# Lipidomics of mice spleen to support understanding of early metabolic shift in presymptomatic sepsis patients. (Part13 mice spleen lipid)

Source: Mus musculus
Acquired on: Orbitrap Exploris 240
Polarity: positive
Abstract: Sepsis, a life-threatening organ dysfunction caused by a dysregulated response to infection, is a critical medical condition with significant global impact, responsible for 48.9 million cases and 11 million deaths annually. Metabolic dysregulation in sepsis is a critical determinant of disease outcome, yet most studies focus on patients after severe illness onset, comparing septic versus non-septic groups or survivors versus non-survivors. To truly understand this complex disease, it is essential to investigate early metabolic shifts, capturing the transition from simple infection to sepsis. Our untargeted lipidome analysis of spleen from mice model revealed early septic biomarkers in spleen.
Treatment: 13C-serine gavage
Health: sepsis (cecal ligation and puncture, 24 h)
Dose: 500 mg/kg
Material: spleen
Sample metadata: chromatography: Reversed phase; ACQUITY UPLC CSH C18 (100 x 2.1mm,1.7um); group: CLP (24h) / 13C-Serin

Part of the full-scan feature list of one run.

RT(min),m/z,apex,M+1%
16.68,850.786,1.7e6,54
16.68,880.833,1.2e6,58
16.68,829.726,1.1e6,55
16.68,906.848,1.0e6,61
16.68,855.741,8.3e5,53
16.68,845.700,4.6e5,53
16.68,866.818,4.3e5,60
16.68,871.715,3.7e5,59
16.68,892.833,3.2e5,65
16.69,876.801,1.1e6,62
16.69,902.817,8.1e5,58
16.69,932.864,5.7e5,60
16.69,881.757,5.0e5,64
16.69,907.772,3.9e5,53
16.69,897.731,2.3e5,79
16.71,958.879,4.0e5,65
16.71,923.746,2.2e5,66
16.71,918.849,2.1e5,69
16.75,1285.860,6.5e5,146
16.75,1285.359,2.5e5,-
16.82,1122.335,3.8e5,96
16.83,843.742,2.1e5,54
16.84,960.890,8.2e5,65
16.84,838.786,4.9e5,54
16.84,1322.869,4.2e5,162
16.84,894.849,4.1e5,63
16.85,700.598,4.1e5,-
16.86,1332.317,1.3e6,-
16.86,1026.996,7.3e5,76
16.86,674.672,3.2e5,-
16.86,774.691,2.8e5,37
16.87,680.633,1.0e6,50
16.87,1326.279,7.9e5,102
16.87,1354.251,6.9e5,102
16.87,1316.295,6.8e5,99
16.87,1337.263,4.4e5,-
16.87,696.607,3.4e5,50
16.87,703.709,2.1e5,63
16.88,1331.230,2.9e5,82
16.92,1359.878,3.1e5,179
16.92,1159.346,2.4e5,121
16.95,878.817,5.3e5,66
16.95,883.773,3.3e5,47
16.96,852.801,8.6e5,57
16.96,908.864,6.1e5,64
16.96,857.757,4.7e5,56
16.96,934.879,3.6e5,65
16.96,904.832,2.6e5,58
16.96,873.731,2.0e5,62
16.99,1396.887,2.2e5,192
17.18,1028.953,3.7e5,86
17.21,880.833,5.5e5,69
17.21,936.896,4.1e5,70
17.21,885.789,3.3e5,60
17.41,1279.182,2.6e5,86
17.45,908.864,4.3e5,55
17.46,964.927,2.8e5,68
17.50,1097.015,2.6e5,79
17.53,1127.061,2.0e5,68
17.79,1195.124,7.4e5,91
18.02,1263.187,1.4e6,104
18.02,1284.116,3.3e5,106
18.02,459.362,1.9e5,-
18.23,473.377,2.4e5,-
18.24,1331.249,4.5e5,100
18.93,371.240,4.3e5,-
19.91,228.105,7.8e5,-
20.40,243.942,2.0e5,-
20.61,721.579,3.8e5,-
20.96,216.923,3.4e5,-
20.99,360.363,1.6e6,27
20.99,304.300,3.9e5,18
21.01,488.301,5.5e5,-
21.01,295.957,5.2e5,-
21.01,272.944,4.9e5,16
21.01,368.425,3.0e5,21
21.02,226.952,1.4e6,5
21.02,362.926,4.8e5,-
21.02,217.105,3.3e5,-
21.02,408.919,2.8e5,22
21.02,242.925,2.5e5,-
21.02,279.179,1.9e5,-
21.03,430.914,6.6e5,-
21.03,498.901,3.7e5,-
21.03,566.889,3.7e5,-
21.03,395.411,3.2e5,26
21.03,634.876,2.8e5,-
21.03,702.864,2.3e5,-
21.04,288.922,7.8e5,-
21.04,424.897,3.2e5,-
21.04,560.871,2.2e5,-
21.04,492.884,2.2e5,-
21.04,304.895,2.0e5,-
21.14,379.014,2.1e5,-
